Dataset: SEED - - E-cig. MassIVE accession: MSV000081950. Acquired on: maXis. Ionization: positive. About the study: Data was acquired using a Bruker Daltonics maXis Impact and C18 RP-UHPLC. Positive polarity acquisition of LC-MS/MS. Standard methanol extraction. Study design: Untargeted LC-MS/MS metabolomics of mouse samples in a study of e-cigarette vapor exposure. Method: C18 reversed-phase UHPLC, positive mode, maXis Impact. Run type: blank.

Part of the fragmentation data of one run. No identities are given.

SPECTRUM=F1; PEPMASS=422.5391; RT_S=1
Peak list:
56.964 = 10
82.977 = 8
98.975 = 12
112.991 = 9
120.974 = 6
131.000 = 100
149.011 = 51
167.021 = 16
311.951 = 7
351.964 = 8
393.969 = 17
413.977 = 7
415.970 = 8
$$$$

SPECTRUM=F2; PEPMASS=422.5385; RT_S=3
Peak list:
112.989 = 27
131.000 = 100
134.993 = 6
149.011 = 59
167.020 = 16
297.985 = 7
331.955 = 9
351.958 = 7
373.962 = 6
393.970 = 9
415.971 = 6
$$$$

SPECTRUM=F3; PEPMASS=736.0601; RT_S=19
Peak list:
115.035 = 10
130.999 = 4
149.009 = 3
377.014 = 4
622.028 = 15
623.030 = 3
644.012 = 100
645.014 = 16
$$$$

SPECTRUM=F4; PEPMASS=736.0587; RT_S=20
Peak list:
115.035 = 11
131.000 = 8
149.010 = 5
377.018 = 7
602.024 = 3
622.029 = 15
623.029 = 4
644.010 = 100
645.013 = 14
646.016 = 2
$$$$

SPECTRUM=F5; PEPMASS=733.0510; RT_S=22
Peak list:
115.036 = 9
131.000 = 12
149.010 = 9
167.020 = 3
377.017 = 15
602.025 = 5
622.028 = 25
623.031 = 3
644.010 = 100
645.011 = 9
$$$$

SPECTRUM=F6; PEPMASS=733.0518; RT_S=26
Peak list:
115.035 = 14
131.000 = 9
149.009 = 9
377.017 = 10
602.021 = 2
622.026 = 23
623.037 = 5
641.004 = 3
644.011 = 100
645.016 = 17
$$$$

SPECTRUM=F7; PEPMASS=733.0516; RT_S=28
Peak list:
115.035 = 11
131.000 = 11
149.011 = 6
377.015 = 10
622.026 = 28
623.024 = 3
644.011 = 100
645.021 = 7
$$$$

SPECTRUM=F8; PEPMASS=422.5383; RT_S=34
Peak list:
98.974 = 21
100.991 = 8
112.989 = 22
131.000 = 100
149.012 = 62
167.019 = 15
291.941 = 7
329.960 = 7
331.956 = 12
377.016 = 7
393.974 = 15
413.982 = 8
$$$$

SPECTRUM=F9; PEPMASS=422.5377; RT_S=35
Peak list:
98.972 = 12
112.991 = 10
131.000 = 100
149.009 = 51
167.025 = 14
377.014 = 5
393.965 = 8
415.973 = 5
$$$$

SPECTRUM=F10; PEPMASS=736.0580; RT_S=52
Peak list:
115.036 = 10
131.000 = 10
149.009 = 3
377.016 = 10
602.022 = 2
622.029 = 19
623.032 = 5
644.012 = 100
645.015 = 11
$$$$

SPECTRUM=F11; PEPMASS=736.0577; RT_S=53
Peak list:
115.034 = 14
131.000 = 12
149.012 = 2
167.021 = 2
377.015 = 10
602.024 = 3
622.029 = 18
623.027 = 5
624.033 = 2
644.011 = 100
645.012 = 15
$$$$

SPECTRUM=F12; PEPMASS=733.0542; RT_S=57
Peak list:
115.036 = 13
131.000 = 13
149.008 = 5
377.017 = 17
602.030 = 3
622.028 = 24
623.034 = 5
644.011 = 100
645.023 = 11
$$$$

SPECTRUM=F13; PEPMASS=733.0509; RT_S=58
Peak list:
115.036 = 9
130.999 = 18
149.012 = 9
377.016 = 12
602.029 = 3
622.031 = 28
623.039 = 4
641.008 = 3
644.012 = 100
645.015 = 13
$$$$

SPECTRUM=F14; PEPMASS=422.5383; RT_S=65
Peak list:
56.966 = 11
98.972 = 7
112.988 = 21
131.000 = 100
149.011 = 64
167.025 = 9
309.952 = 7
331.948 = 8
391.975 = 7
413.980 = 12
$$$$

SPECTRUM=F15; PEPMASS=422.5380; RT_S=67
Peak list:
98.975 = 11
100.990 = 9
112.990 = 20
131.000 = 100
134.994 = 7
149.010 = 76
167.021 = 10
331.951 = 9
333.949 = 9
393.970 = 13
413.978 = 6
415.974 = 8
$$$$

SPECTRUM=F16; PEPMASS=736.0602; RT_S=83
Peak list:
115.035 = 10
130.999 = 4
149.010 = 6
377.017 = 6
602.026 = 3
622.030 = 21
623.035 = 3
644.011 = 100
645.011 = 15
$$$$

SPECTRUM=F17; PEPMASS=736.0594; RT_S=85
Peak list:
115.034 = 11
130.999 = 11
149.008 = 2
377.015 = 5
622.031 = 24
623.030 = 3
644.011 = 100
645.015 = 16
$$$$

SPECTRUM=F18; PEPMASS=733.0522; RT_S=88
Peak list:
115.033 = 9
131.001 = 13
149.010 = 11
377.017 = 13
602.016 = 3
622.029 = 27
623.036 = 4
641.005 = 3
644.011 = 100
645.015 = 9
$$$$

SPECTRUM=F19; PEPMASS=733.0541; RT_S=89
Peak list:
115.034 = 11
131.001 = 16
149.011 = 10
377.022 = 10
602.018 = 3
622.028 = 36
623.027 = 4
644.011 = 100
645.015 = 10
$$$$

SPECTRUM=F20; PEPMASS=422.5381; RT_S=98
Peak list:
98.977 = 6
100.988 = 5
112.989 = 14
116.987 = 5
130.970 = 6
131.001 = 100
149.009 = 35
288.955 = 5
289.936 = 6
291.937 = 8
309.952 = 6
377.013 = 5
393.968 = 7
415.972 = 8
$$$$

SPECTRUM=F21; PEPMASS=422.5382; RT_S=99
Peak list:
98.977 = 6
112.991 = 11
131.000 = 100
149.012 = 58
167.020 = 8
298.986 = 8
331.955 = 11
373.958 = 7
393.968 = 11
394.976 = 5
415.974 = 5
$$$$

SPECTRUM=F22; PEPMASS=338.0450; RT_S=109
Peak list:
112.989 = 5
130.999 = 100
132.005 = 7
149.010 = 38
151.006 = 64
152.009 = 6
167.019 = 10
169.018 = 31
244.994 = 18
263.004 = 20
$$$$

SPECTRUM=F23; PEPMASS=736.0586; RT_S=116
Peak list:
115.035 = 11
130.999 = 8
149.010 = 3
167.021 = 2
377.012 = 10
602.017 = 2
622.029 = 21
623.030 = 5
644.009 = 100
645.010 = 12
$$$$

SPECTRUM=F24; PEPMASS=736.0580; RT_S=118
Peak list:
115.034 = 10
131.000 = 10
149.010 = 4
377.014 = 10
602.021 = 4
622.028 = 21
623.038 = 3
644.012 = 100
645.013 = 15
646.022 = 2
$$$$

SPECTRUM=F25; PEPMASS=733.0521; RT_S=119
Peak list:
115.036 = 15
131.000 = 12
149.009 = 7
377.015 = 13
602.023 = 4
622.030 = 25
623.035 = 3
644.011 = 100
645.016 = 8
$$$$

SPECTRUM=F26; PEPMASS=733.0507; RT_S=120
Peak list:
115.035 = 17
130.998 = 8
149.010 = 7
377.018 = 16
602.018 = 3
622.027 = 29
623.034 = 2
624.025 = 3
644.011 = 100
645.017 = 11
$$$$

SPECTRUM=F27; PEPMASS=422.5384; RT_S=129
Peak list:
98.975 = 10
112.991 = 17
131.001 = 100
134.993 = 6
149.010 = 68
150.017 = 8
151.012 = 7
167.021 = 7
393.972 = 16
413.980 = 10
415.972 = 18
$$$$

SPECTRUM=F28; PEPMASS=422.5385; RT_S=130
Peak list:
98.974 = 6
112.988 = 20
116.986 = 7
131.000 = 100
132.003 = 7
149.009 = 50
167.024 = 7
289.984 = 6
329.957 = 7
373.965 = 10
391.974 = 6
393.968 = 12
415.973 = 7
$$$$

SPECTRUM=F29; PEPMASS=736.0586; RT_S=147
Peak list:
115.035 = 10
130.999 = 13
149.011 = 5
377.016 = 8
602.019 = 2
622.027 = 30
623.034 = 3
644.012 = 100
645.015 = 14
$$$$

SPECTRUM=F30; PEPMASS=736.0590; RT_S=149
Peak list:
115.035 = 10
130.999 = 16
149.010 = 7
377.018 = 10
582.021 = 2
602.021 = 3
622.030 = 36
623.026 = 5
644.011 = 100
645.018 = 21
646.012 = 2
$$$$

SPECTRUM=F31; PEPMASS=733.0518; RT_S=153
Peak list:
115.037 = 16
131.001 = 27
149.006 = 9
377.016 = 22
386.020 = 6
602.017 = 3
622.029 = 41
623.028 = 7
644.008 = 100
645.016 = 10
$$$$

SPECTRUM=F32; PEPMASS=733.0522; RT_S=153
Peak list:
115.035 = 24
131.001 = 15
149.010 = 13
167.022 = 3
377.015 = 18
622.027 = 44
623.029 = 8
644.011 = 100
645.011 = 9
$$$$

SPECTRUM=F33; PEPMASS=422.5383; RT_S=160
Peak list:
58.962 = 6
82.979 = 6
98.974 = 13
112.988 = 25
131.001 = 100
134.992 = 7
149.010 = 71
150.012 = 7
167.019 = 12
191.957 = 7
328.993 = 6
331.956 = 9
333.939 = 7
351.959 = 6
352.943 = 6
393.969 = 15
413.971 = 8
415.971 = 7
$$$$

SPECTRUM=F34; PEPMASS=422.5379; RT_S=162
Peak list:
58.963 = 4
98.974 = 8
100.989 = 4
112.990 = 12
130.999 = 100
132.005 = 6
149.010 = 42
151.008 = 4
167.021 = 13
290.920 = 5
331.952 = 8
351.953 = 7
415.972 = 6
$$$$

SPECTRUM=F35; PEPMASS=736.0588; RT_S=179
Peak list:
115.034 = 7
130.997 = 11
149.011 = 6
377.014 = 13
602.023 = 6
622.030 = 33
623.027 = 4
644.011 = 100
645.017 = 16
$$$$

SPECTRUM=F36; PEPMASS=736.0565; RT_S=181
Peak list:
115.035 = 8
131.000 = 9
149.011 = 5
377.019 = 12
602.016 = 4
622.028 = 28
623.026 = 4
644.010 = 100
645.016 = 14
$$$$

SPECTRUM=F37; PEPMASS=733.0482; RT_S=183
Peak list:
115.034 = 12
131.001 = 22
149.010 = 14
167.021 = 4
377.017 = 26
602.025 = 7
622.029 = 57
623.036 = 9
641.002 = 5
644.011 = 100
645.016 = 9
$$$$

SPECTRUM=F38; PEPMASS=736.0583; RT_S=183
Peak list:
115.034 = 11
131.001 = 14
149.009 = 9
167.022 = 3
377.018 = 17
602.021 = 3
622.031 = 31
623.029 = 5
644.011 = 100
645.014 = 17
$$$$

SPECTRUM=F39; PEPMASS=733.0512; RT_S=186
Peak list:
115.034 = 16
131.000 = 23
149.011 = 14
377.013 = 17
386.027 = 3
602.022 = 8
622.030 = 55
623.031 = 8
644.012 = 100
645.013 = 10
$$$$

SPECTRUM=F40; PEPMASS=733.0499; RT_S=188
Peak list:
115.035 = 15
130.999 = 18
149.011 = 20
167.022 = 8
377.018 = 17
622.028 = 52
623.028 = 8
644.012 = 100
645.015 = 10
$$$$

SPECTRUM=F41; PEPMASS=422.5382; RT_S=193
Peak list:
86.974 = 7
98.973 = 4
100.991 = 4
112.988 = 14
130.999 = 100
134.995 = 5
149.010 = 49
167.019 = 6
223.050 = 6
289.941 = 5
292.925 = 6
297.983 = 4
331.955 = 7
351.960 = 5
373.964 = 5
377.016 = 4
391.978 = 6
393.970 = 5
413.976 = 7
415.976 = 5
$$$$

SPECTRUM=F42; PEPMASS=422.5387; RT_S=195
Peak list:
58.961 = 3
98.975 = 4
112.988 = 14
131.000 = 100
132.003 = 6
134.995 = 4
149.011 = 50
167.021 = 6
280.977 = 5
311.939 = 3
331.955 = 7
333.950 = 4
373.966 = 5
393.967 = 8
413.974 = 12
415.971 = 9
$$$$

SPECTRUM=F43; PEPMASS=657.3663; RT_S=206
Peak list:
622.022 = 2
657.368 = 100
$$$$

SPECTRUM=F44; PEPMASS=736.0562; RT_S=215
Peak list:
115.035 = 11
131.001 = 11
149.013 = 5
377.017 = 19
622.030 = 35
623.027 = 5
644.012 = 100
645.012 = 16
646.010 = 4
$$$$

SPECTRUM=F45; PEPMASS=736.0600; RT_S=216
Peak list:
115.035 = 10
131.000 = 16
149.010 = 9
377.016 = 14
602.017 = 4
622.028 = 28
623.033 = 5
644.012 = 100
645.015 = 12
$$$$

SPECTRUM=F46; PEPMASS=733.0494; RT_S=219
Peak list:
115.036 = 9
116.038 = 4
130.999 = 24
149.011 = 20
377.015 = 21
602.027 = 8
622.029 = 59
623.029 = 8
644.012 = 100
645.018 = 11
$$$$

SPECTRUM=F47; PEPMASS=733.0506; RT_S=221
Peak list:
115.035 = 18
131.000 = 31
149.009 = 19
377.015 = 23
540.008 = 5
602.019 = 10
622.029 = 53
623.026 = 8
644.012 = 100
645.022 = 7
$$$$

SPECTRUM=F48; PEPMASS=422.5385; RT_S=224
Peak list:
98.974 = 9
112.990 = 15
131.000 = 100
132.004 = 13
149.010 = 69
150.013 = 9
151.012 = 5
167.019 = 9
270.982 = 5
289.945 = 7
290.922 = 5
331.950 = 8
351.958 = 8
393.969 = 9
413.975 = 13
415.972 = 10
$$$$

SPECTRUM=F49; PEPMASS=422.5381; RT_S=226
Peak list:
82.978 = 5
98.974 = 16
112.990 = 20
131.000 = 100
149.011 = 53
167.021 = 10
245.940 = 9
288.979 = 5
291.935 = 5
309.950 = 5
311.949 = 7
331.958 = 7
351.955 = 4
353.949 = 4
373.963 = 6
377.019 = 7
393.974 = 9
413.983 = 7
415.969 = 9
$$$$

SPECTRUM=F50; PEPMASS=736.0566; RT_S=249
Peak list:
115.035 = 11
131.000 = 18
149.010 = 5
377.015 = 17
379.001 = 3
622.026 = 33
623.026 = 7
644.011 = 100
645.016 = 15
$$$$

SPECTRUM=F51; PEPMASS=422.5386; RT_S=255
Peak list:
98.973 = 8
100.989 = 5
112.989 = 11
131.000 = 100
132.004 = 9
149.010 = 57
151.007 = 5
167.020 = 9
267.941 = 5
287.947 = 4
289.943 = 8
291.941 = 5
329.959 = 4
331.958 = 7
352.956 = 4
373.961 = 5
377.011 = 4
393.972 = 8
413.973 = 4
415.969 = 6
$$$$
